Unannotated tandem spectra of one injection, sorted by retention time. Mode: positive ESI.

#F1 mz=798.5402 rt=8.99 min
- W up to 5%: 89.059, 108.085, 175.130, 277.173, 284.273, 307.271, 309.185, 325.264, 648.910, 714.467, 715.458, 794.563, 795.022, 795.425, 796.423
- M 5 to 20%: 133.090, 309.281, 637.408, 637.916, 648.406, 715.968, 794.512, 795.521, 795.604, 796.065
- S 20 to 50%: 796.556
- Vs over 50%: 798.537

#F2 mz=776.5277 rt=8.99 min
- W up to 5%: 117.090, 124.083, 211.096, 245.242, 263.244, 310.283, 311.289, 325.263, 407.049, 412.366, 476.235, 615.395, 626.887, 627.400, 660.464, 765.444, 772.525, 773.017, 773.106, 773.402
- M 5 to 20%: 309.280, 615.903, 626.395, 773.513, 774.038, 774.565, 775.004
- Vs over 50%: 776.529

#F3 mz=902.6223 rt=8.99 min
- W up to 5%: 117.092, 210.070, 244.167, 262.715, 267.117, 289.211, 309.275, 311.288, 447.287, 549.406, 660.428, 738.012, 746.554, 820.547, 821.048, 825.500, 847.535, 898.608, 898.943, 899.060, 899.162, 899.577, 900.914
- M 5 to 20%: 899.615, 899.655, 900.141, 900.651
- Vs over 50%: 902.623

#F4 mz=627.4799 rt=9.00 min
- W up to 5%: 189.162, 195.131, 209.074, 234.181, 234.231, 245.939, 247.944, 290.933, 307.264, 310.282, 312.961, 313.277, 358.184, 415.978, 439.409, 476.995, 541.010, 542.015, 614.143, 623.033, 624.944, 624.995, 625.327, 625.457, 625.892
- M 5 to 20%: 625.418
- S 20 to 50%: 624.033
- Vs over 50%: 627.481

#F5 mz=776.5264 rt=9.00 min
- W up to 5%: 177.112, 199.131, 209.189, 216.127, 247.240, 254.135, 279.230, 284.276, 302.847, 310.287, 567.836, 615.912, 616.408, 626.388, 626.881, 627.909, 692.960, 693.453, 695.958, 767.023, 774.370
- M 5 to 20%: 309.275, 323.263, 615.411, 773.549, 774.048, 774.511
- Vs over 50%: 776.526

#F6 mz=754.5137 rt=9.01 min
- W up to 5%: 262.186, 265.246, 283.274, 311.290, 323.261, 333.280, 407.217, 594.386, 604.393, 648.526, 708.247, 738.153, 750.570, 750.985, 751.950, 752.452, 752.583
- M 5 to 20%: 310.286, 593.392, 593.883, 671.442, 751.488, 751.577, 752.039, 752.521, 753.012
- S 20 to 50%: 309.279
- Vs over 50%: 754.514

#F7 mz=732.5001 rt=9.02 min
- W up to 5%: 123.085
- M 5 to 20%: 145.093, 167.029, 236.162, 310.287, 311.299, 323.262, 571.373, 571.881, 572.353, 572.888, 582.349, 582.376, 582.895, 701.405, 712.502, 713.481, 717.489, 717.547, 723.269, 728.993, 729.396, 729.523, 730.018, 730.520, 730.984
- S 20 to 50%: 309.288
- Vs over 50%: 732.499

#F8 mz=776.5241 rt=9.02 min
- W up to 5%: 189.049, 201.075, 215.127, 323.273, 343.170, 345.240, 427.177, 593.882, 617.442, 640.461, 728.589, 729.574, 736.013, 759.173, 774.752
- M 5 to 20%: 133.086, 175.128, 309.277, 615.389, 626.400, 626.875, 693.470, 772.530, 773.521, 773.559, 774.035, 774.516
- Vs over 50%: 776.524

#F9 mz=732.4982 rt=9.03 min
- W up to 5%: 89.057, 97.062, 147.117, 149.095, 149.131, 265.249, 310.276, 323.261, 449.229, 572.376, 572.875, 582.362, 582.879, 583.380, 717.994, 726.487, 729.425, 729.459, 729.529, 729.573, 730.388, 730.605
- M 5 to 20%: 571.378, 571.883, 730.019, 730.513
- S 20 to 50%: 309.277
- Vs over 50%: 732.498

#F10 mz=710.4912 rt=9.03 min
- W up to 5%: 248.243, 408.240
- M 5 to 20%: 123.118, 125.095, 133.088, 256.993, 265.253, 279.240, 283.264, 289.212, 299.272, 307.266, 310.282, 379.205, 415.247, 549.367, 549.867, 550.358, 560.356, 561.352, 692.987, 706.781, 707.508, 707.565, 708.470, 708.554
- S 20 to 50%: 309.275
- Vs over 50%: 710.492

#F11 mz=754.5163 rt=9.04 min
- W up to 5%: 135.133, 162.057, 283.267, 308.266, 408.277, 411.366, 585.449, 660.412, 709.526, 747.525
- M 5 to 20%: 220.130, 243.158, 309.280, 310.267, 323.261, 604.373, 604.882, 605.377, 675.957, 737.957, 751.563, 752.034, 752.529, 752.590
- Vs over 50%: 754.515

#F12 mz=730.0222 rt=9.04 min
- M 5 to 20%: 88.049, 144.045, 265.259, 661.866, 720.873, 726.489, 726.524, 728.113, 728.157
- S 20 to 50%: 155.101, 197.084, 217.106, 273.259, 311.297, 323.258, 545.461, 571.372, 572.372, 614.330, 727.548, 728.497
- Vs over 50%: 309.280, 310.286, 571.880, 582.368, 582.872, 727.485, 728.015

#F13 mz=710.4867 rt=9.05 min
- W up to 5%: 89.059, 133.088, 177.116, 265.263, 283.263, 323.266, 373.213, 429.277, 481.125, 549.855, 560.846, 679.961, 690.699, 707.464, 707.996, 708.419, 708.911, 708.946
- M 5 to 20%: 309.279, 310.275, 549.361, 560.353, 707.530, 708.476, 708.546
- Vs over 50%: 710.485

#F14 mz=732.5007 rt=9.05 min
- W up to 5%: 157.113, 175.144, 309.214, 312.299, 475.306, 673.386, 729.476
- M 5 to 20%: 83.085, 121.103, 144.082, 309.284, 310.212, 323.257, 365.275, 571.377, 571.873, 582.363, 582.864, 728.982, 729.530, 730.010, 730.479, 730.525
- Vs over 50%: 732.500

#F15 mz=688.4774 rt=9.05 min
- W up to 5%: 312.305, 357.203
- M 5 to 20%: 95.084, 143.107, 175.137, 185.117, 216.125, 227.082, 228.124, 283.261, 381.300, 403.245, 406.242, 461.286, 538.341, 540.350, 685.333, 685.443, 685.476, 685.530, 686.003, 686.383, 686.456, 686.500, 686.529, 686.699
- S 20 to 50%: 309.284
- Vs over 50%: 688.474

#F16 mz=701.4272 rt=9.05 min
- M 5 to 20%: 98.067, 133.105, 217.104, 223.163, 239.161, 281.243, 309.210, 309.274, 311.299, 349.272, 417.224, 475.796, 487.286, 535.310, 549.864, 627.545, 672.456, 690.199, 697.933, 698.297, 698.481, 698.537, 698.625, 699.199, 699.424, 699.795
- S 20 to 50%: 699.486
- Vs over 50%: 701.432

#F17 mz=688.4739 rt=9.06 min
- W up to 5%: 89.061, 177.115, 210.114, 221.138, 277.217, 299.254, 310.282, 395.400, 411.360, 431.262, 457.299, 526.287, 527.847, 538.336, 538.849, 598.317, 681.992, 686.443, 686.571, 686.955
- M 5 to 20%: 309.280, 323.258, 527.350, 685.337, 685.438, 685.522, 686.510
- Vs over 50%: 688.473

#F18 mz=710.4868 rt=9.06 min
- M 5 to 20%: 81.070, 121.117, 133.085, 169.049, 265.260, 275.181, 283.266, 309.276, 323.257, 337.101, 488.971, 520.226, 560.356, 560.856, 643.365, 652.624, 657.455, 667.075, 690.576, 707.400, 707.475, 707.555, 707.695, 708.144, 708.361, 708.467, 708.501
- Vs over 50%: 710.489

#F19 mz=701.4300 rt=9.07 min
- M 5 to 20%: 89.060, 141.072, 143.100, 160.118, 165.127, 247.059, 249.170, 261.198, 283.261, 311.299, 320.338, 357.035, 363.180, 401.218, 412.282, 417.217, 549.365, 618.322, 640.430, 645.919, 697.464, 697.970, 698.437, 698.479, 698.966, 699.438, 699.524
- Vs over 50%: 701.439

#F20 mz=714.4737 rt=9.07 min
- M 5 to 20%: 143.083, 166.094, 173.084, 173.129, 222.973, 240.183, 251.185, 307.274, 338.760, 377.202, 405.230, 560.357, 635.007, 653.439, 661.779, 668.413, 701.479, 710.548, 711.357, 712.566, 712.678
- S 20 to 50%: 309.282, 710.493, 711.487, 711.979, 712.487
- Vs over 50%: 710.990, 714.470

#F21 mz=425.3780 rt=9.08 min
- M 5 to 20%: 97.065, 107.084, 109.101, 111.119, 133.104, 151.145, 161.133, 179.149, 179.181, 191.181, 203.176, 205.187, 215.178, 217.195, 245.225, 259.256, 269.228, 271.243, 283.150, 330.290, 367.203, 423.152
- S 20 to 50%: 123.119, 189.162, 329.284, 407.370, 423.197
- Vs over 50%: 425.380

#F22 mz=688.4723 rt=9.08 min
- W up to 5%: 121.100, 403.253, 470.273, 538.846, 686.956
- M 5 to 20%: 111.067, 127.110, 257.205, 279.232, 307.268, 309.273, 520.391, 527.344, 527.849, 563.694, 626.971, 641.701, 681.458, 684.980, 685.344, 685.429, 685.465, 685.533, 686.451, 686.498
- Vs over 50%: 688.474

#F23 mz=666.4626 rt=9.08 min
- M 5 to 20%: 81.069, 93.070, 95.084, 99.076, 127.069, 189.041, 195.100, 222.131, 283.266, 309.244, 310.294, 311.295, 312.305, 339.285, 379.214, 503.260, 516.327, 516.834, 601.481, 651.451, 651.938, 664.622
- S 20 to 50%: 309.277
- Vs over 50%: 666.457

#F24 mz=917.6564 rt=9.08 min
- M 5 to 20%: 101.093, 115.074, 133.083, 195.147, 212.903, 215.151, 217.142, 227.200, 255.232, 302.207, 310.291, 335.301, 450.540, 602.370, 677.983, 761.482, 839.617, 891.023, 899.585, 913.603, 913.688, 914.084, 914.143, 914.634, 914.702, 915.131, 915.614
- Vs over 50%: 917.657

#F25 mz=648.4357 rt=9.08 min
- M 5 to 20%: 84.042, 175.117, 238.186, 245.157, 264.268, 287.178, 288.169, 314.188, 395.359, 435.230, 489.445, 586.450
- S 20 to 50%: 228.149, 271.231, 309.281, 311.292, 343.209, 445.827, 634.640, 644.955, 645.286, 645.521, 645.720, 646.153, 646.359, 646.518, 648.441
- Vs over 50%: 645.449

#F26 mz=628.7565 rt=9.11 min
- M 5 to 20%: 81.031, 103.042, 117.093, 133.087, 171.104, 181.128, 246.174, 255.207, 267.155, 267.186, 273.212, 309.283, 319.175, 325.241, 373.239, 391.195, 487.846, 610.557, 622.044, 625.038, 625.199, 625.412, 625.462, 625.947, 626.374, 626.869, 626.924
- Vs over 50%: 628.762

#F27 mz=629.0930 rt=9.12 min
- M 5 to 20%: 175.137, 201.162, 205.156, 207.180, 223.065, 248.824, 259.205, 265.256, 307.715, 325.287, 333.710, 342.724, 371.258, 372.346, 457.385, 483.373, 547.386, 625.400, 625.478, 626.312, 626.364, 626.452, 626.489, 626.919, 627.434, 627.461, 627.498
- Vs over 50%: 629.097

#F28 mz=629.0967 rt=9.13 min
- W up to 5%: 101.096, 131.073, 214.138, 217.112, 217.157, 237.093, 250.928, 273.185, 305.868, 349.231, 415.120, 455.359, 469.417, 543.141, 612.172, 625.641, 626.362, 626.491, 627.229
- M 5 to 20%: 175.136, 233.183, 244.160, 626.035, 626.930, 627.438
- S 20 to 50%: 626.414
- Vs over 50%: 629.093

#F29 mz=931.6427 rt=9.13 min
- M 5 to 20%: 117.093, 172.067, 225.169, 237.137, 265.161, 301.697, 317.161, 319.230, 340.251, 341.204, 382.260, 386.234, 396.391, 436.222, 447.290, 447.367, 589.429, 714.452, 832.065, 924.751, 927.625, 927.917, 928.574, 928.687, 929.115, 929.167
- S 20 to 50%: 929.647
- Vs over 50%: 931.649

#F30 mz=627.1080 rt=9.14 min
- W up to 5%: 184.957, 211.096, 212.930, 248.918, 250.909, 273.186, 291.217, 333.940, 343.230, 353.951, 354.959, 481.234, 560.022, 623.412, 623.487, 623.927, 624.495, 625.280, 625.440, 625.470
- M 5 to 20%: 117.092, 137.130, 457.997, 542.010, 623.031, 625.041, 625.319
- Vs over 50%: 624.034

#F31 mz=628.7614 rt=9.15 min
- W up to 5%: 185.122, 186.128, 213.121, 228.816, 248.168, 409.261, 422.282, 618.889, 621.435, 625.430, 625.613, 625.960, 626.035, 627.108
- M 5 to 20%: 117.092, 267.176, 302.212, 625.037, 625.336, 625.765, 626.415, 626.919
- Vs over 50%: 628.758

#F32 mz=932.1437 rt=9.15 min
- W up to 5%: 147.115, 152.060, 193.078, 203.098, 261.144, 292.124, 307.267, 309.291, 313.175, 428.774, 474.246, 647.408, 679.467, 729.527, 730.960, 770.496, 848.049, 852.933, 901.618, 928.630, 929.042, 929.093, 929.572, 930.103
- M 5 to 20%: 929.165, 929.674, 930.171
- Vs over 50%: 932.146

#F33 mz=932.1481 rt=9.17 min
- W up to 5%: 91.055, 185.112, 186.123, 251.138, 447.287, 558.368, 624.436, 778.470, 820.439, 831.476, 850.413, 929.089, 929.550, 929.596, 929.793, 930.545
- M 5 to 20%: 117.091, 175.130, 429.206, 835.539, 848.558, 928.097, 928.678, 929.159, 929.669, 930.166
- S 20 to 50%: 930.644
- Vs over 50%: 932.148

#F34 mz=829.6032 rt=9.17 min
- W up to 5%: 101.070, 200.135, 209.085, 227.203, 265.169, 324.267, 421.177, 629.422, 642.468, 668.331, 733.718, 748.995, 825.971, 827.065, 827.121
- M 5 to 20%: 151.028, 255.240, 311.296, 825.533, 825.644, 825.818, 826.049, 826.282, 826.548, 826.644, 827.558, 828.066
- Vs over 50%: 829.601

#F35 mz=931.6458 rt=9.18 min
- W up to 5%: 117.093, 255.121, 310.199, 315.145, 380.244, 403.288, 447.302, 545.321, 547.289, 666.403, 761.202, 804.436, 823.539, 853.591, 863.262, 877.612, 891.059, 927.612, 929.590
- M 5 to 20%: 847.567, 848.072, 848.564, 927.664, 928.620, 928.680, 929.173, 929.655
- Vs over 50%: 931.641

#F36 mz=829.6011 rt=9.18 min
- W up to 5%: 166.128, 189.156, 215.166, 245.215, 307.258, 344.961, 634.391, 748.940, 757.429, 812.309, 826.635
- M 5 to 20%: 228.199, 309.276, 323.268, 490.329, 613.360, 747.013, 825.539, 825.588, 825.840, 827.544, 827.599, 827.967, 828.065
- S 20 to 50%: 826.055, 827.047
- Vs over 50%: 826.551, 829.601

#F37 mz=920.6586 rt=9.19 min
- S 20 to 50%: 101.100, 115.074, 173.120, 175.130, 215.136, 291.227, 365.186, 387.242, 419.306, 556.702, 789.991, 891.108, 911.621, 912.650, 917.690, 918.106
- Vs over 50%: 87.045, 117.092, 186.126, 233.173, 244.164, 273.188, 302.709, 389.247, 916.619, 917.126, 917.635, 918.624

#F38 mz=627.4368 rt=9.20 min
- M 5 to 20%: 81.034, 155.076, 175.130, 185.115, 247.840, 290.930, 291.933, 309.212, 343.197, 380.216, 382.205, 447.291, 467.307, 542.039, 554.371, 621.758, 624.451, 624.487, 624.633, 625.290, 625.331, 625.421, 625.467, 625.523, 625.625, 625.914
- S 20 to 50%: 625.036
- Vs over 50%: 624.034

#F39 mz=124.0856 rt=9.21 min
- W up to 5%: 81.060, 83.059, 92.932, 95.075, 97.049, 117.840
- Vs over 50%: 124.087

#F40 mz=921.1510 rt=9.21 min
- M 5 to 20%: 215.169, 243.157, 291.228, 313.208, 331.215, 361.081, 482.915, 507.279, 623.466, 677.981, 907.621
- S 20 to 50%: 93.067, 157.105, 159.133, 175.132, 177.112, 215.147, 273.186, 302.208, 309.280, 447.293, 789.994, 916.626, 917.611, 918.120, 919.598
- Vs over 50%: 117.089, 917.114

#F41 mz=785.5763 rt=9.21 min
- W up to 5%: 87.042, 202.118, 203.113, 205.010, 398.827, 411.196, 560.296, 646.380
- M 5 to 20%: 89.057, 117.092, 261.184, 285.092, 307.265, 420.275, 445.240, 496.336, 782.436, 782.577, 782.630, 783.343, 783.447, 783.532, 783.572
- S 20 to 50%: 781.508, 782.013, 782.519, 783.022
- Vs over 50%: 785.578

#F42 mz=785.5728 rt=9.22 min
- M 5 to 20%: 89.056, 124.093, 169.188, 211.095, 283.268, 307.264, 309.274, 311.292, 350.199, 467.026, 487.331, 501.273, 511.384, 704.464, 735.472, 749.873, 780.127, 781.586, 782.630, 782.842, 783.414, 784.042
- S 20 to 50%: 781.518, 782.024, 782.530, 783.022, 783.521
- Vs over 50%: 785.575

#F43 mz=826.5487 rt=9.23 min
- M 5 to 20%: 151.151, 204.148, 215.019, 247.226, 264.185, 265.105, 307.254, 311.293, 321.230, 357.261, 433.244, 478.908, 485.977, 507.037, 540.657, 572.368, 581.242, 682.517, 713.376, 812.066, 822.523, 822.640, 823.191, 823.658, 824.541
- S 20 to 50%: 823.551, 824.656
- Vs over 50%: 826.546

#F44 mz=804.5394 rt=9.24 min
- M 5 to 20%: 99.043, 108.087, 137.134, 267.174, 281.143, 307.957, 316.961, 446.809, 512.659, 549.334, 554.384, 568.434, 589.431, 728.457, 747.109, 800.523, 800.622, 801.260, 801.991, 802.049, 802.584
- S 20 to 50%: 307.263, 309.276, 311.294, 801.062, 802.532
- Vs over 50%: 801.552, 804.538

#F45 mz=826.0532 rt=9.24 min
- M 5 to 20%: 123.043, 169.194, 197.123, 217.111, 309.272, 310.285, 311.291, 320.145, 353.230, 357.320, 360.240, 483.370, 503.349, 537.312, 571.320, 738.499, 747.478, 806.568, 810.521, 822.552, 822.612, 823.480, 824.010, 824.184
- S 20 to 50%: 357.904, 823.582, 824.060
- Vs over 50%: 826.043

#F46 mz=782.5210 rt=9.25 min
- M 5 to 20%: 123.086, 166.129, 221.156, 233.174, 271.166, 307.264, 309.273, 310.282, 311.285, 312.312, 441.352, 458.985, 472.916, 505.319, 572.874, 725.666, 779.699, 779.771, 780.601
- S 20 to 50%: 133.083, 778.519, 779.038, 780.007, 780.491, 780.534, 781.009
- Vs over 50%: 779.545, 782.522

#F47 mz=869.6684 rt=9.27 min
- M 5 to 20%: 99.078, 169.080, 186.130, 195.125, 215.128, 236.135, 283.191, 308.251, 311.297, 337.122, 510.838, 575.822, 587.416, 632.351, 717.004, 781.503, 782.033, 782.520, 783.526, 787.533, 866.736, 867.454, 867.582, 867.648, 868.073
- S 20 to 50%: 123.119, 786.548
- Vs over 50%: 869.670

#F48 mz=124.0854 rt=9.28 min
- W up to 5%: 83.061, 121.971
- Vs over 50%: 124.086

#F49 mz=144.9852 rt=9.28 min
- M 5 to 20%: 123.963
- S 20 to 50%: 131.961, 144.982
- Vs over 50%: 121.966

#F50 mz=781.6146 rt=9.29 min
- M 5 to 20%: 137.106, 177.122, 272.044, 308.273, 312.295, 347.182, 443.280, 481.907, 500.358, 616.839, 650.959, 702.954, 740.530, 761.526, 762.528, 763.542, 765.226, 777.534, 779.040, 779.544, 779.606
- S 20 to 50%: 309.284, 481.357, 499.372, 778.503, 779.455, 780.043
- Vs over 50%: 781.617

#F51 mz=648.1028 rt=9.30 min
- M 5 to 20%: 167.024, 167.130, 186.126, 190.058, 211.093, 215.144, 227.803, 247.832, 262.259, 264.203, 319.134, 322.206, 324.894, 387.233, 388.870, 487.306, 495.295, 545.369, 605.325, 610.345, 633.766, 645.125
- S 20 to 50%: 264.271, 644.510, 645.465, 645.594, 646.450
- Vs over 50%: 648.108
